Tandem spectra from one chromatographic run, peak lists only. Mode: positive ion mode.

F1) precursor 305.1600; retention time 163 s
  305.157 | 100
  250.952 | 8
  242.949 | 15
  236.901 | 11
  235.900 | 8
  209.056 | 11
  201.026 | 10
  170.911 | 11
  166.994 | 11
  158.858 | 9
  141.955 | 9
  135.037 | 8
  129.949 | 10
  110.071 | 9

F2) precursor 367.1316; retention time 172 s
  347.159 | 25
  322.129 | 26
  321.125 | 44
  277.093 | 100
  259.083 | 25
  251.082 | 33
  243.903 | 26
  234.077 | 22
  233.069 | 74
  231.056 | 34
  207.056 | 32
  189.041 | 76
  136.070 | 27
  120.079 | 21

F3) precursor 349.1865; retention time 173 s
  349.182 | 100
  276.153 | 10
  248.935 | 10
  246.892 | 11
  233.079 | 11
  223.097 | 13
  213.945 | 10
  203.974 | 10
  175.120 | 11
  173.006 | 12
  147.063 | 10
  112.084 | 10
  105.059 | 11
  103.043 | 12

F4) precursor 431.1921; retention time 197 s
  368.967 | 9
  295.207 | 9
  259.172 | 8
  256.912 | 8
  229.138 | 10
  229.109 | 11
  228.091 | 15
  227.090 | 100
  217.746 | 9
  217.101 | 9
  173.122 | 10
  153.058 | 10
  116.073 | 11
  111.050 | 9

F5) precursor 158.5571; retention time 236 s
  154.947 | 54
  153.019 | 49
  151.005 | 80
  149.027 | 100
  136.991 | 86
  133.051 | 53
  129.035 | 56
  126.045 | 58
  123.013 | 48
  120.029 | 50
  106.037 | 47
  105.002 | 93
  97.961 | 93
  95.022 | 46

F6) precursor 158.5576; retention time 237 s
  157.040 | 43
  154.999 | 38
  153.021 | 55
  151.006 | 76
  150.955 | 38
  143.005 | 62
  139.006 | 62
  138.043 | 100
  129.034 | 38
  123.022 | 45
  111.025 | 40
  105.003 | 38
  101.949 | 57
  97.966 | 39

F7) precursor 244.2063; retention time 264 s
  244.206 | 100
  233.091 | 13
  226.158 | 27
  200.161 | 21
  186.124 | 16
  174.905 | 19
  172.105 | 16
  171.101 | 13
  162.121 | 16
  161.122 | 16
  158.098 | 18
  118.034 | 14
  115.991 | 18
  100.957 | 13

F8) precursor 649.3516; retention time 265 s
  465.931 | 26
  431.999 | 20
  420.143 | 18
  403.140 | 17
  396.154 | 37
  396.125 | 22
  281.112 | 46
  235.104 | 25
  231.051 | 23
  214.204 | 18
  212.199 | 100
  158.047 | 23
  134.997 | 18
  109.100 | 18

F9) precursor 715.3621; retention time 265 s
  715.354 | 100
  696.669 | 15
  614.958 | 17
  604.089 | 16
  590.291 | 14
  533.545 | 17
  529.311 | 14
  405.898 | 15
  366.880 | 12
  273.106 | 15
  198.152 | 17
  158.964 | 16
  157.112 | 17
  135.002 | 14

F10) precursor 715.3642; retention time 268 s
  675.137 | 58
  652.021 | 57
  567.181 | 65
  451.232 | 72
  413.002 | 57
  387.918 | 62
  338.126 | 100
  313.094 | 61
  300.231 | 74
  209.148 | 80
  198.147 | 74
  159.959 | 58
  159.067 | 57
  158.961 | 64

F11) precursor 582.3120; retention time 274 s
  582.318 | 36
  564.299 | 27
  443.279 | 34
  433.247 | 25
  414.275 | 37
  413.275 | 100
  371.256 | 29
  315.193 | 31
  285.151 | 37
  273.185 | 23
  245.153 | 27
  243.138 | 41
  122.025 | 40
  105.066 | 27

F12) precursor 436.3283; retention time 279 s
  436.326 | 100
  389.684 | 5
  290.087 | 5
  275.278 | 5
  274.274 | 10
  245.921 | 5
  235.122 | 5
  209.146 | 5
  166.938 | 5
  163.057 | 5
  146.046 | 5
  145.058 | 5
  127.040 | 5
  115.056 | 5

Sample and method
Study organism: Scleractinia
MS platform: maXis
Preparation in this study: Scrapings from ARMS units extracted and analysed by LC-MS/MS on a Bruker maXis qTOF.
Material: ARMS unit scrapings
Method: maXis qTOF LC-MS
Setting: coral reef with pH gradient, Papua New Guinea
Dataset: Papua New Guinea pH gradient ARMS
Repository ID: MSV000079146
